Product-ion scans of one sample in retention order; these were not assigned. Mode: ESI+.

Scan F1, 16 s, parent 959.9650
<peaks>
[135.002,15]
[149.038,10]
[225.050,9]
[305.247,8]
[342.170,15]
[342.909,7]
[639.424,9]
[641.084,8]
[642.922,9]
[677.100,9]
[705.396,11]
[719.393,8]
[720.326,7]
[883.635,8]
[897.067,8]
[957.948,15]
[958.014,11]
[959.975,100]
</peaks>

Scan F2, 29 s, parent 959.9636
<peaks>
[135.000,10]
[230.930,11]
[362.072,11]
[418.354,9]
[459.819,10]
[506.399,11]
[519.205,11]
[584.848,8]
[644.408,9]
[646.167,11]
[699.271,8]
[789.984,9]
[790.863,12]
[827.177,11]
[903.060,10]
[957.395,8]
[957.996,29]
[959.966,100]
</peaks>

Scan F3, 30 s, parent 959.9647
<peaks>
[430.026,10]
[476.659,9]
[502.659,7]
[536.121,8]
[555.805,8]
[617.884,8]
[642.698,6]
[677.142,8]
[680.980,7]
[693.505,7]
[719.304,9]
[741.418,7]
[756.177,7]
[829.988,6]
[905.326,11]
[955.522,9]
[958.041,8]
[959.969,100]
</peaks>

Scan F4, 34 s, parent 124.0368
<peaks>
[84.959,12]
[124.036,100]
</peaks>

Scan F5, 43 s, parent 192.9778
<peaks>
[79.051,7]
[90.976,9]
[116.986,9]
[132.961,7]
[133.080,6]
[142.950,5]
[147.026,11]
[148.976,7]
[150.969,19]
[164.979,11]
[168.112,8]
[171.991,7]
[173.974,8]
[174.964,6]
[174.985,6]
[175.968,7]
[187.112,6]
[192.976,100]
</peaks>

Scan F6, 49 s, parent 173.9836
<peaks>
[85.963,9]
[87.039,9]
[100.988,9]
[130.007,5]
[132.021,6]
[132.956,26]
[134.059,9]
[142.949,6]
[142.965,8]
[144.000,10]
[147.025,6]
[150.968,26]
[154.960,17]
[155.932,5]
[155.972,28]
[165.114,7]
[168.980,7]
[173.983,100]
</peaks>

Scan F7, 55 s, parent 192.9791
<peaks>
[116.959,30]
[122.104,10]
[123.963,9]
[136.952,11]
[142.952,21]
[146.995,23]
[148.986,56]
[150.967,24]
[152.954,9]
[153.975,7]
[158.938,10]
[159.000,13]
[164.983,100]
[165.038,10]
[167.020,12]
[168.980,12]
[171.986,25]
[188.128,13]
</peaks>

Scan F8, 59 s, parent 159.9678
<peaks>
[97.966,19]
[98.971,55]
[101.001,9]
[112.026,10]
[113.960,23]
[114.970,13]
[116.983,17]
[131.972,24]
[133.017,18]
[135.001,23]
[136.954,15]
[141.956,66]
[143.817,18]
[144.844,12]
[145.060,20]
[148.999,15]
[153.046,10]
[159.968,100]
</peaks>

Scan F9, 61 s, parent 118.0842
<peaks>
[90.945,9]
[118.084,100]
</peaks>

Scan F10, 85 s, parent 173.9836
<peaks>
[95.088,7]
[98.066,6]
[114.931,7]
[115.034,6]
[130.002,9]
[132.958,42]
[140.029,7]
[146.000,8]
[147.005,6]
[150.011,6]
[150.969,20]
[154.964,6]
[155.973,39]
[156.973,7]
[161.974,7]
[167.972,15]
[168.976,6]
[173.983,100]
</peaks>

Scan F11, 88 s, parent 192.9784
<peaks>
[114.990,29]
[116.963,30]
[118.941,24]
[130.997,28]
[132.046,23]
[135.043,68]
[136.049,22]
[140.082,25]
[150.964,25]
[151.013,30]
[151.944,26]
[164.940,41]
[164.982,100]
[171.990,45]
[173.961,30]
[179.125,34]
[183.873,29]
[192.977,97]
</peaks>

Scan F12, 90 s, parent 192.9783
<peaks>
[107.083,23]
[116.959,21]
[116.988,25]
[127.883,31]
[131.932,20]
[135.043,50]
[136.045,23]
[159.018,20]
[162.967,32]
[164.026,25]
[164.939,23]
[164.981,84]
[167.971,18]
[173.956,23]
[178.928,23]
[182.115,21]
[183.127,50]
[192.976,100]
</peaks>

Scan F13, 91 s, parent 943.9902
<peaks>
[115.034,5]
[175.114,4]
[313.753,7]
[397.062,6]
[506.540,4]
[574.731,5]
[606.695,4]
[608.895,5]
[612.107,5]
[622.679,3]
[636.551,5]
[697.873,5]
[732.024,4]
[736.656,4]
[741.559,3]
[896.836,5]
[911.058,4]
[943.991,100]
</peaks>

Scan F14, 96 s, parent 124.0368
<peaks>
[113.961,4]
[124.037,100]
</peaks>

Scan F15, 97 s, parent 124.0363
<peaks>
[84.955,14]
[114.006,11]
[116.983,8]
[120.979,8]
[124.038,100]
</peaks>

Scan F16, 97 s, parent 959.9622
<peaks>
[217.985,9]
[250.908,8]
[253.055,7]
[344.949,14]
[417.434,7]
[519.159,7]
[528.932,7]
[615.006,9]
[642.111,9]
[650.653,8]
[660.211,7]
[680.398,10]
[762.977,8]
[875.436,11]
[878.506,7]
[940.144,8]
[958.001,8]
[959.968,100]
</peaks>

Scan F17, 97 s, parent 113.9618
<peaks>
[100.944,14]
[103.509,11]
[111.521,13]
[113.961,100]
</peaks>

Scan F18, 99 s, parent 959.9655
<peaks>
[125.972,16]
[175.022,11]
[195.101,11]
[215.967,13]
[277.886,11]
[351.923,9]
[371.235,12]
[384.860,13]
[417.913,11]
[582.710,10]
[596.994,15]
[635.888,10]
[752.277,11]
[758.782,11]
[822.762,10]
[922.082,14]
[957.983,12]
[959.977,100]
</peaks>

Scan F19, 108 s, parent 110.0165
<peaks>
[77.995,10]
[86.003,17]
[87.002,87]
[88.017,5]
[93.017,5]
[96.007,100]
[97.009,7]
[98.013,15]
[99.011,48]
[100.010,5]
[105.012,12]
[107.023,5]
[108.017,6]
</peaks>

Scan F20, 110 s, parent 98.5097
<peaks>
[77.995,84]
[87.001,100]
[90.948,26]
[96.007,89]
[97.009,26]
</peaks>

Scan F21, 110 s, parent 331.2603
<peaks>
[123.114,15]
[125.096,8]
[164.055,11]
[205.028,10]
[209.043,10]
[237.220,10]
[265.966,13]
[277.012,10]
[283.023,16]
[290.883,11]
[302.927,10]
[303.126,14]
[310.907,12]
[311.304,11]
[312.910,14]
[315.193,8]
[326.987,8]
[331.262,100]
</peaks>

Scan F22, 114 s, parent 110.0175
<peaks>
[77.994,24]
[86.005,15]
[87.002,100]
[96.007,82]
[97.007,82]
[98.977,16]
[99.002,36]
[100.030,21]
</peaks>

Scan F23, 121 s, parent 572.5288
<peaks>
[115.961,9]
[130.998,16]
[149.011,19]
[229.068,8]
[271.929,10]
[332.955,8]
[350.079,8]
[361.974,12]
[385.067,9]
[456.012,8]
[478.928,11]
[524.203,8]
[526.432,9]
[526.510,100]
[527.005,29]
[528.492,10]
[544.021,13]
[553.001,8]
</peaks>

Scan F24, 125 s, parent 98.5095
<peaks>
[87.001,100]
[90.946,15]
[96.006,41]
</peaks>

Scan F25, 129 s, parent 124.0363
<peaks>
[78.032,13]
[96.990,6]
[107.055,9]
[112.951,10]
[113.959,6]
[120.016,12]
[124.039,100]
</peaks>

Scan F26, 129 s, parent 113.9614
<peaks>
[79.014,6]
[90.945,18]
[97.991,7]
[100.940,6]
[108.956,4]
[113.961,100]
</peaks>

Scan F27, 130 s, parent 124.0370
<peaks>
[102.971,7]
[109.943,6]
[113.961,25]
[122.022,7]
[124.037,100]
</peaks>

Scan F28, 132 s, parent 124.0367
<peaks>
[84.959,9]
[113.950,8]
[113.963,9]
[122.019,12]
[124.037,100]
</peaks>

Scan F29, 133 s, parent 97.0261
<peaks>
[87.002,100]
</peaks>

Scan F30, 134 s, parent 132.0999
<peaks>
[79.052,4]
[86.094,50]
[87.096,14]
[112.026,13]
[113.963,27]
[114.939,5]
[114.959,9]
[118.907,6]
[125.008,5]
[132.100,100]
</peaks>

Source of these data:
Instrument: maXis
Method: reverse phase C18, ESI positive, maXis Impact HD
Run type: blank
Title: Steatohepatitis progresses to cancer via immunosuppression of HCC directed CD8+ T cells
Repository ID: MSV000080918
